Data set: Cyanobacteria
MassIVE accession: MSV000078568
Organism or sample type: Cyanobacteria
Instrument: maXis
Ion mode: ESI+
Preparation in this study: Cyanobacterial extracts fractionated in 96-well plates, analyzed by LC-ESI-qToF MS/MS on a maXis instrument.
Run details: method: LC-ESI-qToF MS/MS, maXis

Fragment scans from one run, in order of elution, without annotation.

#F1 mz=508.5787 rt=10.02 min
strong (>30%): 508.578
medium (5-30%): 256.298 506.339
weak (<5%): 178.119 184.897 186.089 226.944 274.134 292.204 338.312 373.205 380.868 437.242 465.845 469.357 505.331 505.437 506.567

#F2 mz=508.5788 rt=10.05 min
strong (>30%): 508.580
medium (5-30%): 471.109 506.349 506.521
weak (<5%): 133.085 133.980 179.031 191.177 229.262 254.228 254.285 257.303 307.141 443.306 455.254 469.309 492.567 506.571

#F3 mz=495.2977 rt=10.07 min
strong (>30%): 495.300
medium (5-30%): 226.951
weak (<5%): 221.923 242.279 294.938 312.328 362.927 370.308 373.216 408.216 457.358 463.282 491.263 492.297 492.548 492.792 493.270 493.551

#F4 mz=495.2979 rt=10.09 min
strong (>30%): 495.301
weak (<5%): 157.092 226.952 270.322 289.926 294.937 362.922 414.270 430.914 436.487 447.159 455.162 492.285 492.547 492.793 493.308 493.562 493.776

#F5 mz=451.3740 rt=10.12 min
strong (>30%): 451.375
medium (5-30%): 384.201 413.268
weak (<5%): 141.126 175.012 243.088 286.147 314.846 318.799 401.302 413.343 414.268 419.765 448.274 448.338 449.208 449.301 449.772

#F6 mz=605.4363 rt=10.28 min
strong (>30%): 605.438
medium (5-30%): 226.951 289.178 602.470 603.446
weak (<5%): 159.109 206.128 207.132 264.934 265.957 336.931 353.225 401.939 404.910 472.902 545.411 601.458 603.333

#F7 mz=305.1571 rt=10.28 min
strong (>30%): 305.156
medium (5-30%): 197.983 206.969 212.239 234.782 249.182 303.133

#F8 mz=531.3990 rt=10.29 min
strong (>30%): 531.400
medium (5-30%): 158.968 210.121 226.951 235.087 251.197 259.042 277.805 368.273 373.840 406.256 455.328 465.223 515.338 527.700 528.545 529.312 529.412

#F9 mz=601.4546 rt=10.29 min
strong (>30%): 601.457
medium (5-30%): 175.057 221.118 226.955 253.214 289.177 293.205 304.132 335.226 353.241 362.923 422.190 473.354 475.322 531.403 598.399 599.327 599.445

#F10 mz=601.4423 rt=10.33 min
strong (>30%): 601.444
weak (<5%): 147.082 159.967 184.895 207.101 226.952 331.985 352.968 493.554 498.198 504.222 556.629 566.884 597.311 598.891 599.262 599.345 599.905

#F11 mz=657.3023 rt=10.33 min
strong (>30%): 657.307
medium (5-30%): 184.894 217.085 226.953 237.149 252.880 253.870 255.169 320.853 336.920 362.927 388.853 401.936 426.278 436.197 501.798 540.242 655.403

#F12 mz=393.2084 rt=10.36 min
strong (>30%): 393.210
medium (5-30%): 149.035 226.944 257.226 261.866 266.164 329.256 391.280

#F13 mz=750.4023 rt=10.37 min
strong (>30%): 709.379 710.384 711.377
medium (5-30%): 226.953 241.106 270.981 309.217 341.086 401.999 481.561 494.566 601.450 693.345 694.356 701.773 712.384 746.854 747.517

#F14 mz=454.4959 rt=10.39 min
strong (>30%): 454.497
medium (5-30%): 141.124 254.284 284.187 389.182 420.254 422.231 436.490 437.487 451.354 452.386
weak (<5%): 240.272 286.314 290.858 331.067 388.849 433.312 437.340

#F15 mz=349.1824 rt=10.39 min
strong (>30%): 349.186
medium (5-30%): 148.105 176.175 199.032 199.173 217.105 237.906 240.921 282.953 283.030 306.897 311.124 347.136 347.192

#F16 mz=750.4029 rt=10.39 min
strong (>30%): 709.380 710.385 711.380
medium (5-30%): 122.068 158.983 209.041 226.958 430.921 523.594 567.438 693.347 695.324 712.382 713.383 746.847 747.442 747.841 750.407

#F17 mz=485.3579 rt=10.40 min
strong (>30%): 485.362
medium (5-30%): 158.964 213.110 249.108 319.129 329.169 411.242 417.294 441.291 482.529 483.371 483.557
weak (<5%): 185.071 188.105 226.957 265.966 442.307 483.590

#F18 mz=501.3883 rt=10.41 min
strong (>30%): 158.963 226.951 501.388
medium (5-30%): 107.968 179.066 184.891 232.131 265.958 266.966 294.700 331.202 362.932 368.117 430.900 437.237 495.567 498.578 499.287

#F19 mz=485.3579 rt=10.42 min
strong (>30%): 485.362
medium (5-30%): 265.971 441.295 442.299 481.545 482.263 483.258 483.340
weak (<5%): 142.941 166.087 232.127 249.117 281.936 360.852 373.905 454.290 477.520 482.547

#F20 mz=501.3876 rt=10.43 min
strong (>30%): 226.950 501.390
medium (5-30%): 91.055 144.997 158.965 158.984 184.885 185.892 227.950 277.142 294.940 320.867 329.327 362.923 437.238 463.375 468.284 487.325

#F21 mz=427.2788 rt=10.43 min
strong (>30%): 226.950 425.362 427.279
medium (5-30%): 145.103 158.964 165.127 215.142 239.191 252.884 257.194 276.221 285.170 288.920 296.328 324.997 358.199 424.487 425.213

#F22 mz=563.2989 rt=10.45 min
strong (>30%): 563.299
medium (5-30%): 226.950 294.938 362.924 535.292 536.301 561.400
weak (<5%): 158.966 405.210 430.914 434.245 435.252 447.215 448.223 508.297 534.268 536.268 561.316

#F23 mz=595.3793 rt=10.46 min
strong (>30%): 595.379
medium (5-30%): 184.894 207.106 243.184 253.207 256.958 280.088 388.848 435.317 441.331 464.360 484.889 507.268 509.238 525.288 553.490 593.277 593.412

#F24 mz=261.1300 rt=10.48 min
strong (>30%): 261.131
medium (5-30%): 259.105
weak (<5%): 155.966

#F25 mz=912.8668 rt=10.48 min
strong (>30%): 494.566 495.567
medium (5-30%): 226.952 496.567
weak (<5%): 158.961 522.599

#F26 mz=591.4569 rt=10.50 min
strong (>30%): 503.251 589.445 591.460
medium (5-30%): 117.095 173.080 184.896 185.890 226.952 306.897 311.225 320.858 413.303 421.087 502.909 524.827 525.290 551.305 553.871

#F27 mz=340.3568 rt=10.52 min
strong (>30%): 340.356
medium (5-30%): 163.092 184.889 203.068 269.309 271.089 298.301 321.316
weak (<5%): 326.177 338.170

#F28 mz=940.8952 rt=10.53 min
strong (>30%): 226.951 522.597 523.598
medium (5-30%): 223.801 362.926 363.940 370.059 430.926 456.286 494.564 495.575 521.346 522.660 522.701 524.595 542.167 605.894 771.892

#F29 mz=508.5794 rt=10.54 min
strong (>30%): 508.581
medium (5-30%): 81.884 111.118 122.092 139.074 153.084 167.097 188.118 239.147 255.289 294.194 321.173 437.254 438.226 441.303 442.292 506.333 506.567

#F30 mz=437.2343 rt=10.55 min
strong (>30%): 437.236
medium (5-30%): 128.138 184.886 194.091 214.251 216.926 261.157 284.113 284.290 300.972 301.990 315.163 320.860 391.167 399.254 423.336 434.248 435.288

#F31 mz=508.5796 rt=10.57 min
strong (>30%): 441.296 508.582
medium (5-30%): 184.889 203.036 226.954 306.890 432.384 437.242 438.246 442.301 506.570
weak (<5%): 181.085 254.285 301.887 315.177 439.102 443.312 461.278

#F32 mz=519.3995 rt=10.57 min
strong (>30%): 519.400
medium (5-30%): 226.952 232.986 254.149 270.310 278.160 279.140 291.194 329.306 365.943 374.683 375.342 441.294 485.284 501.381 516.541 516.839 517.365

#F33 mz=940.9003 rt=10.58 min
strong (>30%): 522.596 523.600
medium (5-30%): 217.088 226.952 325.115 494.565 495.563 519.405 520.399 524.604 525.616 770.858
weak (<5%): 135.002 265.961 283.268 441.311 634.917 665.856

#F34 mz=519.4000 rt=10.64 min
strong (>30%): 519.403
medium (5-30%): 291.193 517.369
weak (<5%): 158.967 270.316 271.223 290.142 292.200 362.928 441.299 442.296 477.310 485.293 485.799 488.345 503.307 504.306 516.843

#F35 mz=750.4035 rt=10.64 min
strong (>30%): 709.380 710.383 711.381
medium (5-30%): 693.346 712.381
weak (<5%): 226.950 653.314 694.358 696.351

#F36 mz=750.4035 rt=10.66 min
strong (>30%): 709.380 710.384 711.380
medium (5-30%): 712.382
weak (<5%): 693.349 713.384 746.849

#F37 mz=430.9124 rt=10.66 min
strong (>30%): 226.952
medium (5-30%): 90.977 122.095 138.997 158.016 158.962 182.897 185.049 213.008 267.262 294.940 298.353 311.310 353.185 362.927 428.188 429.165 429.314

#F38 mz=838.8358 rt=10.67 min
strong (>30%): 226.952 441.295
medium (5-30%): 129.990 158.963 178.048 294.935 359.206 362.924 404.925 430.909 442.302 511.419 566.886 634.878 702.855 770.842 771.483 772.788

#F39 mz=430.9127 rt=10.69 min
strong (>30%): 226.951
medium (5-30%): 119.081 149.022 158.963 185.038 206.114 228.949 294.942 304.132 320.863 331.176 348.651 353.222 362.919 384.922 415.279 428.240 429.318

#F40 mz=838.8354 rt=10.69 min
strong (>30%): 226.952 441.300 566.891 702.859
medium (5-30%): 227.959 294.936 358.267 360.221 362.920 430.913 634.870 635.883 704.868 770.847 771.469 773.502 835.604 838.844

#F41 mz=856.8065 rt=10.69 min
strong (>30%): 438.502 441.298 442.300
medium (5-30%): 226.949 439.508 440.507 443.298
weak (<5%): 265.966 315.149 368.396 443.899 494.568 495.577 651.870

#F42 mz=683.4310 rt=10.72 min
strong (>30%): 683.431
medium (5-30%): 127.079 158.963 175.149 226.952 265.961 295.979 320.856 368.178 369.879 494.559 501.405 549.290 650.422 679.467 679.530 680.531 681.439

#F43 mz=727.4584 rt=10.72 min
strong (>30%): 727.461
medium (5-30%): 137.012 141.051 184.892 210.044 226.952 237.124 250.879 252.878 270.971 305.084 329.256 372.852 388.845 524.323 547.794 592.817 725.494

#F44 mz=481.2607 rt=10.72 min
strong (>30%): 441.298 442.301 481.260
medium (5-30%): 127.113 129.990 158.968 171.002 217.845 227.127 228.274 307.124 363.230 441.403 443.308 468.328 478.320 478.774 479.315

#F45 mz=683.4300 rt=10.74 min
strong (>30%): 683.430
medium (5-30%): 129.994 142.940 189.020 268.852 272.319 282.224 327.913 371.181 430.934 441.300 442.310 512.626 547.439 645.517 679.495 680.489 680.634

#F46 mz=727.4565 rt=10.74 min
strong (>30%): 727.453
medium (5-30%): 90.980 158.966 181.951 212.137 226.950 227.959 231.143 243.942 361.230 439.832 441.290 490.718 538.267 585.296 688.810 704.966 725.431

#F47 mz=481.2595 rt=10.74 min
strong (>30%): 441.296 481.261
medium (5-30%): 292.793 442.297 478.305
weak (<5%): 142.130 209.047 242.282 246.979 320.182 345.233 380.204 411.238 439.325 445.770 448.253 464.450 466.266

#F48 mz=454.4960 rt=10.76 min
strong (>30%): 454.498
medium (5-30%): 254.285
weak (<5%): 175.014 226.251 229.069 239.145 241.273 249.925 252.877 258.278 261.254 305.177 377.419 436.480 441.926 451.212 451.250 452.228

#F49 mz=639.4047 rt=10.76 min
strong (>30%): 639.408
medium (5-30%): 89.060 147.063 158.967 171.072 184.886 223.025 226.949 233.084 273.207 283.260 367.235 398.078 399.207 401.926 569.325 614.064 637.347

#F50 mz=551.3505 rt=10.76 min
strong (>30%): 551.356
medium (5-30%): 109.096 130.174 142.058 156.081 158.962 214.253 227.130 310.324 353.274 381.300 468.996 478.574 481.270 520.815 548.372 549.337 549.421

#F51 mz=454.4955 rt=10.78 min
strong (>30%): 454.499
medium (5-30%): 175.017 187.014 226.255 254.282 316.178 436.490 452.516
weak (<5%): 135.005 166.047 178.984 202.218 298.972 320.857 324.352 332.188 372.168 420.263

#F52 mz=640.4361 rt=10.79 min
strong (>30%): 640.437
medium (5-30%): 226.955 252.876 272.195 283.261 308.892 311.293 362.247 394.395 405.307 493.240 538.666 571.323 604.315 637.298 637.393 638.415 638.553

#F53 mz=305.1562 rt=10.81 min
strong (>30%): 305.158
weak (<5%): 259.117 266.076 303.106

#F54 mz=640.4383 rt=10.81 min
strong (>30%): 640.434
medium (5-30%): 133.087 226.950 251.204 283.258 311.166 311.300 312.298 347.156 430.917 487.339 527.998 553.403 569.317 571.299 602.853 637.431 638.710

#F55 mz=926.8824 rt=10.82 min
strong (>30%): 494.566 495.569
medium (5-30%): 158.966 223.055 226.955 259.099 308.158 338.247 442.299 495.464 496.571 498.887 502.414 504.951 508.579 523.597 859.324 859.557

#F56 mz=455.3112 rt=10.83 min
strong (>30%): 455.313
medium (5-30%): 320.866 329.172 413.277 436.486 453.300
weak (<5%): 158.164 175.014 184.892 226.262 226.952 254.287 339.141 385.185 450.013 452.481 453.219 453.790

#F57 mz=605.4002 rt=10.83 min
strong (>30%): 605.403
medium (5-30%): 161.061 173.080 197.081 197.975 200.952 207.059 225.077 226.959 265.961 333.965 349.165 420.912 441.287 545.380 587.732 603.415 603.500

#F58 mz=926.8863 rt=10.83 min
strong (>30%): 494.565 495.570
medium (5-30%): 158.968 226.951 430.915 496.573 497.577 508.583 522.606 702.877
weak (<5%): 122.084 176.950 317.908 411.137 427.857 509.572 510.546 523.607

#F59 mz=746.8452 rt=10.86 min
strong (>30%): 709.381
medium (5-30%): 710.385 711.382 746.844
weak (<5%): 693.343

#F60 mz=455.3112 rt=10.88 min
strong (>30%): 455.314
weak (<5%): 111.116 149.034 159.019 197.125 226.250 227.267 228.200 237.072 254.284 282.315 381.681 390.256 391.227 414.283 436.481 453.225 453.486

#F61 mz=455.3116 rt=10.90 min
strong (>30%): 455.312
weak (<5%): 226.252 254.280 258.275 261.131 296.341 302.994 310.337 320.855 330.180 380.856 388.852 408.095 417.187 424.278 453.220 453.233 453.501

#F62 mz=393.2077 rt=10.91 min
strong (>30%): 393.209
medium (5-30%): 223.134 226.953 391.238
weak (<5%): 125.117 149.024 151.138 204.087 220.165 251.074 308.950 335.175 390.204 390.250 391.197

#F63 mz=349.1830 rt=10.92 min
strong (>30%): 349.183
medium (5-30%): 144.104 347.126 347.164
weak (<5%): 160.132 171.108 195.128 210.990 216.056 315.696 347.257

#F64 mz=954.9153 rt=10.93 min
strong (>30%): 226.951 522.594 523.599
medium (5-30%): 292.942 308.891 340.996 401.950 430.118 438.525 494.562 495.570 515.399 515.889 521.776 524.598 698.085 845.276 951.706

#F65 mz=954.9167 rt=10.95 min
strong (>30%): 522.594 523.598
medium (5-30%): 226.951 283.123 362.920 455.310 498.892 524.598
weak (<5%): 243.938 309.030 332.814 430.913 457.923 494.565 525.391 554.886 738.545 799.536

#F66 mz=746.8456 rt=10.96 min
strong (>30%): 709.378 710.381
medium (5-30%): 711.378
weak (<5%): 693.345

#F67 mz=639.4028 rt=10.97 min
strong (>30%): 639.405
medium (5-30%): 131.992 177.122 184.889 226.952 297.054 301.217 305.973 311.295 333.290 417.788 436.478 444.296 553.026 553.300 635.327 636.331 637.762

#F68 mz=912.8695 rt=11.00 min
strong (>30%): 494.564 495.566
medium (5-30%): 226.950 496.573
weak (<5%): 135.016 362.918 455.310 456.314 469.935 494.510 673.867 845.636 909.670

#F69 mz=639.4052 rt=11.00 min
strong (>30%): 639.404
medium (5-30%): 185.084 199.096 216.932 226.948 259.058 265.952 282.307 282.330 283.258 351.167 359.258 569.323 570.313 601.390 608.871 609.451 637.346

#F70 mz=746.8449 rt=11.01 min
strong (>30%): 709.378
medium (5-30%): 693.344 710.382 711.375
weak (<5%): 746.843

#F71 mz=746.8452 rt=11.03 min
strong (>30%): 709.380 710.383
medium (5-30%): 711.381
weak (<5%): 693.346

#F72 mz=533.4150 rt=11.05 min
strong (>30%): 136.114 159.119 160.970 226.952 282.305 284.345 291.198 315.142 401.932 403.250 463.881 499.358 503.293 530.323 531.347 531.384 531.484 531.569

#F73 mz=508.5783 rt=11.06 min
strong (>30%): 508.579
medium (5-30%): 161.022 227.129 254.283 256.299 282.876 365.197 399.051 437.233 438.243 439.145 441.296 442.300 453.785 461.231 505.822 506.339 506.562

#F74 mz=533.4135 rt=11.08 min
strong (>30%): 158.961 197.052 221.192 226.953 256.266 284.292 294.932 367.124 430.933 452.269 455.312 468.271 487.997 494.557 529.823 530.318 531.378 533.417
